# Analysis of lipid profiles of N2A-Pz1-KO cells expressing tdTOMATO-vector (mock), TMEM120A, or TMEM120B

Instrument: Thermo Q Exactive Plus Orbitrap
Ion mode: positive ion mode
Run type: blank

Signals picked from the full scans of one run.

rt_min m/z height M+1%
12.42 326.3412 2.2e4 -
12.42 726.5287 2.0e4 -
12.42 327.3365 1.6e4 -
12.43 376.3779 2.2e4 -
12.43 874.6520 1.8e4 -
12.43 640.5864 1.5e4 -
12.44 407.0090 1.6e4 -
12.44 416.1093 1.5e4 -
12.44 547.4378 1.4e4 -
12.45 477.3682 2.7e4 -
12.45 316.2477 1.7e4 -
12.45 452.3212 1.7e4 -
12.45 390.3207 1.6e4 -
12.45 392.2272 1.5e4 -
12.46 379.3562 2.2e4 -
12.46 509.4294 1.8e4 -
12.46 507.4032 1.8e4 -
12.46 410.3471 1.6e4 -
12.46 523.4450 1.5e4 -
12.47 610.5759 2.1e4 -
12.47 410.3318 1.9e4 -
12.47 365.2357 1.4e4 -
12.48 457.2709 3.5e4 40
12.48 480.3743 1.9e4 -
12.48 487.4465 1.9e4 -
12.48 612.4460 1.8e4 -
12.48 311.3132 1.8e4 -
12.48 410.2401 1.7e4 -
12.48 355.3677 1.6e4 -
12.48 791.5617 1.6e4 -
12.49 400.2874 1.8e4 -
12.49 487.4544 1.7e4 -
12.49 447.3805 1.5e4 -
12.49 380.2542 1.4e4 -
12.50 309.2030 1.4e4 -
12.51 309.3146 3.2e4 -
12.51 512.5034 1.5e4 -
12.51 343.1309 1.4e4 -
12.52 486.4510 5.6e4 -
12.53 638.4746 2.5e4 -
12.53 484.4355 1.6e4 -
12.53 392.9932 1.4e4 -
12.53 407.0089 1.4e4 -
12.53 363.1952 1.4e4 -
12.54 628.2111 4.3e4 -
12.54 962.5713 1.5e4 -
12.54 376.3186 1.4e4 -
12.55 686.1812 4.6e4 69
12.55 996.3464 2.0e4 -
12.55 310.2007 1.4e4 -
12.55 929.2644 3.5e4 -
12.55 823.6032 3.5e4 57
12.55 994.3470 2.5e4 -
12.55 594.4722 2.0e4 -
12.55 599.4275 1.7e4 -
12.56 952.3001 2.7e4 90
12.56 629.2122 2.2e4 -
12.56 456.8638 1.4e4 -
12.57 554.4409 1.7e4 -
12.57 451.9082 1.5e4 -
12.58 480.4769 2.8e4 -
12.58 688.1784 2.2e4 -
12.58 417.3356 2.1e4 -
12.58 381.2166 1.5e4 -
12.59 442.3886 4.9e4 35
12.59 394.2430 1.7e4 -
12.59 409.3072 1.6e4 -
12.59 322.2583 1.4e4 -
12.60 995.3478 1.9e4 -
12.60 444.4405 1.9e4 -
12.60 678.5060 1.9e4 -
12.61 371.2940 2.5e4 -
12.61 379.3928 2.4e4 -
12.61 410.3471 1.4e4 -
12.61 441.2826 1.5e4 -
12.62 455.3125 5.6e4 39
12.62 732.5528 1.8e4 -
12.64 501.4703 1.6e4 -
12.64 395.3400 1.6e4 -
12.64 556.4415 1.4e4 -
12.64 420.4041 1.4e4 -
12.65 430.3887 5.3e4 -
12.65 413.3620 4.1e4 28
12.65 626.9695 1.8e4 -
12.65 351.3617 1.6e4 -
12.65 684.3952 1.4e4 -
12.66 394.3754 1.9e4 -
12.66 526.5190 1.5e4 -
12.67 664.4905 2.8e4 -
12.67 447.3806 1.6e4 -
12.68 419.3852 2.3e4 -
12.68 335.2786 1.4e4 -
12.68 566.5867 1.8e4 -
12.68 410.3988 1.5e4 -
12.68 422.2890 1.5e4 -
12.69 422.3317 2.3e4 -
12.69 793.2446 2.1e4 -
12.69 363.2298 1.9e4 -
12.69 326.2323 1.6e4 -
12.69 435.3594 1.5e4 -
12.71 321.1837 2.0e4 -
12.71 409.3136 1.8e4 -
12.71 432.4042 1.4e4 -
12.72 792.2448 3.6e4 -
12.72 536.4795 1.7e4 -
12.72 318.2635 1.6e4 -
12.72 431.3845 1.5e4 -
12.72 343.1310 1.4e4 -
12.73 494.4926 3.2e4 38
12.73 508.5084 2.5e4 -
12.73 363.2301 2.1e4 -
12.73 311.3133 1.7e4 -
12.73 984.5564 1.6e4 -
12.73 490.2641 1.5e4 -
12.74 585.4838 2.4e4 -
12.74 452.4458 2.2e4 -
12.74 338.1077 1.5e4 -
12.74 407.3877 5.0e4 -
12.74 571.4677 2.9e4 38
12.74 456.4042 1.7e4 -
12.75 331.2992 3.2e4 -
12.75 424.2967 2.7e4 -
12.75 435.0404 1.4e4 -
12.76 352.3569 3.4e4 -
12.76 368.2342 2.5e4 -
12.76 502.3935 2.1e4 -
12.76 451.9083 1.4e4 -
12.77 367.2263 3.1e4 -
12.78 385.4146 5.8e4 25
12.78 806.5069 2.1e4 -
12.78 436.2397 1.4e4 -
12.78 371.3992 1.4e4 -
12.78 429.3717 1.4e4 -
12.78 381.2169 1.4e4 -
12.79 702.2128 2.7e4 -
12.79 744.2596 2.0e4 69
12.80 424.4143 2.4e4 -
12.80 614.4830 1.8e4 -
12.80 830.5858 1.7e4 -
12.81 398.3988 5.3e4 34
12.81 446.4197 2.1e4 -
12.81 426.3936 1.9e4 -
12.81 331.0018 1.7e4 -
12.81 526.4099 4.5e4 -
12.81 568.3555 4.1e4 41
12.81 807.5106 1.8e4 -
12.81 548.6126 1.4e4 -
12.81 549.5066 1.4e4 -
12.82 784.5090 3.0e4 -
12.82 603.5340 2.1e4 -
12.82 596.3857 1.9e4 -
12.82 704.5216 1.6e4 -
12.82 517.2113 1.6e4 -
12.82 433.3647 1.6e4 -
12.83 536.6124 3.1e4 -
12.83 453.4773 2.9e4 -
12.83 417.2460 1.8e4 -
12.83 521.1633 1.4e4 -
12.83 407.0091 1.4e4 -
12.85 642.4931 2.8e4 -
12.85 690.5057 2.4e4 -
12.85 405.3333 1.8e4 -
12.85 764.5337 1.6e4 -
12.86 685.5501 3.2e4 -
12.86 829.5829 3.0e4 -
12.86 531.3650 1.9e4 -
12.86 730.5820 1.6e4 -
12.86 422.2893 1.4e4 -
12.87 904.5900 4.4e4 52
12.87 880.5898 2.5e4 -
12.87 909.5452 2.5e4 -
12.87 570.4361 2.0e4 -
12.87 785.5126 1.8e4 -
12.87 394.2430 1.8e4 -
12.87 421.3648 1.6e4 -
12.87 1004.2827 1.9e4 -
12.87 887.5634 1.7e4 -
12.87 414.1123 1.4e4 -
12.87 446.3471 1.4e4 -
12.88 421.4009 4.6e4 36
12.88 576.4230 1.6e4 -
12.88 362.3300 1.6e4 -
12.89 435.3803 3.1e4 -
12.89 1026.3188 2.1e4 -
12.89 416.4457 2.0e4 -
12.89 432.4041 1.4e4 -
12.89 311.3132 1.4e4 -
12.90 454.3884 4.9e4 -
12.90 761.2006 3.3e4 -
12.90 1068.3660 2.4e4 -
12.90 417.3698 2.4e4 -
12.90 445.1195 1.5e4 -
12.90 363.1954 1.4e4 -
12.91 435.3440 3.4e4 -
12.91 430.4249 3.2e4 -
12.91 590.4382 2.2e4 -
12.91 627.5339 2.1e4 -
12.91 512.5033 1.8e4 -
12.91 526.5190 1.7e4 -
12.91 318.1906 1.5e4 -
